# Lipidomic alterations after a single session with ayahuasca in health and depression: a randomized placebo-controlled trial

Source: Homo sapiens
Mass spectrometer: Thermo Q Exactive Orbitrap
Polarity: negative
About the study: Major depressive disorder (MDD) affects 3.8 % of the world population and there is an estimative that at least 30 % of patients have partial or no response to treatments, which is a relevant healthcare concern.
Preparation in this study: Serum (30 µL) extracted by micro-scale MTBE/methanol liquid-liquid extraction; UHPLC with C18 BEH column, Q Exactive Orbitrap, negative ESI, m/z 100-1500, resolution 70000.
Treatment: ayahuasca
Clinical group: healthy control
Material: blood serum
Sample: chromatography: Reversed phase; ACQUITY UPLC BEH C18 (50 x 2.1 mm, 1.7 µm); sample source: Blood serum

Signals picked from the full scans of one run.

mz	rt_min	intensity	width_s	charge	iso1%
261.0980	0.77	8.5e4	4	-	-
178.0510	0.79	4.5e5	3	-	-
201.1133	0.79	4.4e5	8	-	-
282.9709	0.79	3.4e5	7	-	-
182.0320	0.79	3.1e5	4	-	-
397.2051	0.79	2.9e5	4	-	-
886.5801	0.79	2.8e5	3	-	-
173.0818	0.79	2.7e5	7	-	-
660.4114	0.79	2.6e5	3	-	-
227.0926	0.79	2.5e5	4	-	-
773.4957	0.79	2.5e5	4	-	-
258.9163	0.79	2.4e5	6	-	-
178.9632	0.79	2.1e5	9	-	-
259.1188	0.79	1.8e5	6	-	-
333.1557	0.79	1.7e5	4	-	-
444.6741	0.79	1.6e5	4	-	-
272.7952	0.79	1.6e5	4	-	-
243.1236	0.79	1.5e5	9	-	-
243.1599	0.79	1.5e5	6	-	-
680.9749	0.79	1.4e5	4	2	69
324.7624	0.79	1.4e5	3	-	-
624.9352	0.79	1.3e5	4	-	-
213.0769	0.79	1.3e5	5	-	-
281.9738	0.79	1.2e5	7	-	-
413.2000	0.79	1.1e5	4	-	-
301.1291	0.79	1.1e5	19	-	-
269.1395	0.79	1.1e5	8	-	-
255.1239	0.79	9.9e4	12	-	-
442.6767	0.79	9.8e4	4	-	-
502.6327	0.79	9.7e4	4	-	-
261.1345	0.79	9.4e4	12	-	-
270.8986	0.80	4.0e5	4	-	-
171.0662	0.80	3.9e5	4	-	-
290.9057	0.80	3.6e5	2	-	-
267.1238	0.80	3.6e5	5	-	-
963.6866	0.80	2.0e5	6	1	56
687.4293	0.80	2.0e5	3	-	-
327.1811	0.80	2.0e5	6	-	-
127.0764	0.80	1.9e5	5	-	-
137.0244	0.80	1.8e5	6	-	-
567.8921	0.80	1.8e5	5	-	-
230.9165	0.80	1.7e5	7	-	-
800.5159	0.80	1.6e5	4	-	-
198.9755	0.80	1.5e5	6	-	-
785.1727	0.80	1.4e5	3	-	-
350.8501	0.80	1.1e5	4	-	-
221.0818	0.80	1.0e5	4	-	-
348.8756	0.81	4.3e5	2	-	-
850.6030	0.81	3.3e5	5	-	-
200.9451	0.81	3.2e5	15	-	-
424.8559	0.81	2.3e5	2	-	-
469.8854	0.81	2.0e5	2	-	-
241.1444	0.81	1.5e5	21	-	-
290.8834	0.81	1.4e5	8	-	-
398.2654	0.81	1.3e5	4	-	-
362.9815	0.81	8.9e4	8	-	-
519.2398	0.81	8.0e4	7	-	-
378.0584	0.81	7.6e4	15	-	-
135.0452	0.82	4.8e5	5	-	-
213.0128	0.82	2.4e5	3	-	-
330.9557	0.82	2.2e5	5	-	-
131.0713	0.82	1.9e5	11	-	-
140.9128	0.82	1.7e5	6	-	-
282.9481	0.82	1.6e5	23	-	-
186.1135	0.82	1.4e5	5	-	-
209.0816	0.82	1.1e5	5	-	-
389.0765	0.82	1.1e5	38	-	-
103.0401	0.82	1.1e5	7	-	-
223.1339	0.82	1.0e5	15	-	-
213.1132	0.82	9.7e4	9	-	-
203.0327	0.82	8.0e4	4	-	-
259.1551	0.82	8.0e4	14	-	-
145.0869	0.83	2.4e5	7	-	-
137.0356	0.83	2.3e5	6	-	-
163.0764	0.83	1.6e5	7	-	-
142.9097	0.83	9.7e4	13	-	-
214.1448	0.83	9.0e4	4	-	-
141.0063	0.83	9.0e4	9	-	-
183.1026	0.85	4.8e5	6	-	-
141.0110	0.85	4.5e5	7	-	-
159.1026	0.85	3.9e5	6	-	-
117.0558	0.85	3.9e5	7	-	-
149.0607	0.85	3.1e5	5	-	-
173.1182	0.85	2.9e5	7	-	-
141.0609	0.85	2.2e5	6	-	-
233.9784	0.85	1.4e5	71	-	-
228.1603	0.85	1.3e5	5	-	-
182.9879	0.85	1.1e5	3	-	-
301.1655	0.85	9.1e4	19	-	-
253.1063	0.85	8.9e4	3	-	-
498.9305	0.85	8.0e4	4	-	-
185.1183	0.86	4.6e5	7	-	-
391.1737	0.86	3.1e5	4	-	-
146.0458	0.86	2.9e5	6	-	-
394.1482	0.86	2.2e5	5	-	-
263.1655	0.86	1.9e5	4	-	-
253.1445	0.86	1.3e5	14	-	-
500.9160	0.86	1.2e5	35	-	-
372.1659	0.86	1.1e5	4	-	-
242.1761	0.87	4.3e5	6	-	-
209.1547	0.87	2.6e5	5	-	-
187.1339	0.87	1.8e5	7	-	-
178.0954	0.87	1.6e5	7	-	-
329.2333	0.87	1.6e5	5	-	-
356.9755	0.87	1.3e5	9	-	-
197.1183	0.87	1.1e5	10	-	-
397.9309	0.87	1.0e5	12	-	-
285.2074	0.87	8.2e4	10	-	-
433.9548	0.87	8.1e4	7	-	-
373.1867	0.87	7.7e4	4	-	-
230.0281	0.87	7.5e4	5	-	-
307.1552	0.88	4.8e5	5	1	23
329.1524	0.88	4.7e5	4	1	22
274.9718	0.88	4.4e5	65	-	-
148.9700	0.88	2.4e5	7	-	-
389.1635	0.88	2.1e5	4	-	-
291.0076	0.88	1.9e5	24	-	-
269.1313	0.88	1.6e5	4	-	-
229.1443	0.88	1.6e5	13	-	-
539.1847	0.88	1.5e5	4	-	-
311.1402	0.88	1.4e5	4	-	-
447.1345	0.88	1.4e5	4	-	-
181.0095	0.88	1.3e5	30	-	-
534.8205	0.88	1.2e5	10	-	-
388.0297	0.88	1.1e5	13	-	-
263.0126	0.88	1.0e5	6	-	-
463.0122	0.88	9.6e4	10	-	-
165.0920	0.88	9.6e4	5	-	-
377.1579	0.88	8.7e4	4	-	-
315.1810	0.88	8.1e4	7	-	-
327.0004	0.88	8.0e4	9	-	-
399.1188	0.88	7.6e4	3	-	-
283.0286	0.88	7.6e4	10	-	-
351.1342	0.89	4.8e5	4	-	-
209.9689	0.89	3.4e5	8	-	-
146.9828	0.89	3.1e5	5	-	-
361.1631	0.89	3.0e5	4	-	-
201.0380	0.89	2.8e5	4	-	-
467.1410	0.89	2.4e5	4	-	-
353.1316	0.89	1.8e5	4	-	-
405.1893	0.89	1.7e5	4	-	-
316.9243	0.89	1.6e5	38	-	-
197.9631	0.89	1.6e5	8	-	-
147.9630	0.89	1.5e5	7	-	-
144.0277	0.89	1.4e5	6	-	-
146.9720	0.89	1.4e5	4	-	-
449.1501	0.89	1.3e5	4	-	-
125.9000	0.89	1.2e5	13	-	-
234.9758	0.89	1.2e5	52	-	-
235.1340	0.89	1.2e5	4	-	-
148.9799	0.89	1.1e5	4	-	-
225.1496	0.89	1.1e5	12	-	-
345.0154	0.89	9.9e4	20	-	-
192.1156	0.89	9.5e4	4	-	-
285.1263	0.89	8.4e4	5	-	-
253.2172	0.89	8.0e4	9	-	-
262.9895	0.91	2.8e5	7	-	-
151.0260	0.91	2.7e5	4	-	-
251.1652	0.91	1.1e5	7	-	-
373.8973	0.91	9.5e4	5	-	-
190.8946	0.91	8.9e4	12	-	-
125.0431	0.91	8.6e4	13	-	-
195.1390	0.92	4.3e5	5	-	-
334.9928	0.92	9.1e4	53	-	-
253.0305	0.92	9.1e4	9	-	-
417.3220	0.92	8.9e4	12	-	-
191.1077	0.92	8.7e4	6	-	-
257.0519	0.92	8.3e4	21	-	-
473.2390	0.93	2.8e5	4	-	-
418.9672	0.93	2.0e5	20	-	-
818.5837	0.93	8.1e4	60	-	-
279.0388	0.94	2.6e5	5	-	-
213.0257	0.94	1.8e5	44	-	-
306.0578	0.94	1.7e5	6	-	-
298.9897	0.94	1.1e5	3	-	-
116.0798	0.94	8.1e4	10	-	-
227.0922	0.94	7.5e4	5	-	-
243.0621	0.95	3.2e5	4	-	-
131.0349	0.95	3.0e5	4	-	-
149.0454	0.95	2.0e5	4	-	-
321.0803	0.95	2.0e5	4	-	-
225.1107	0.95	1.9e5	5	-	-
263.0181	0.95	1.4e5	5	-	-
249.1495	0.95	1.4e5	10	-	-
440.9493	0.95	1.3e5	14	-	-
225.0618	0.95	1.1e5	5	-	-
281.0360	0.95	1.1e5	4	-	-
293.0489	0.95	1.1e5	4	-	-
150.9887	0.95	7.5e4	11	-	-
140.9722	0.97	2.2e5	9	-	-
163.0612	0.97	1.9e5	4	-	-
308.1902	0.97	1.4e5	4	-	-
297.0080	0.97	1.3e5	23	-	-
201.0348	0.97	1.3e5	4	-	-
118.0412	0.97	7.5e4	9	-	-
199.0379	0.98	3.1e5	6	-	-
168.0302	0.98	1.8e5	8	-	-
195.0872	0.98	1.7e5	3	-	-
221.0666	0.98	1.6e5	12	-	-
209.0671	0.98	8.1e4	10	-	-
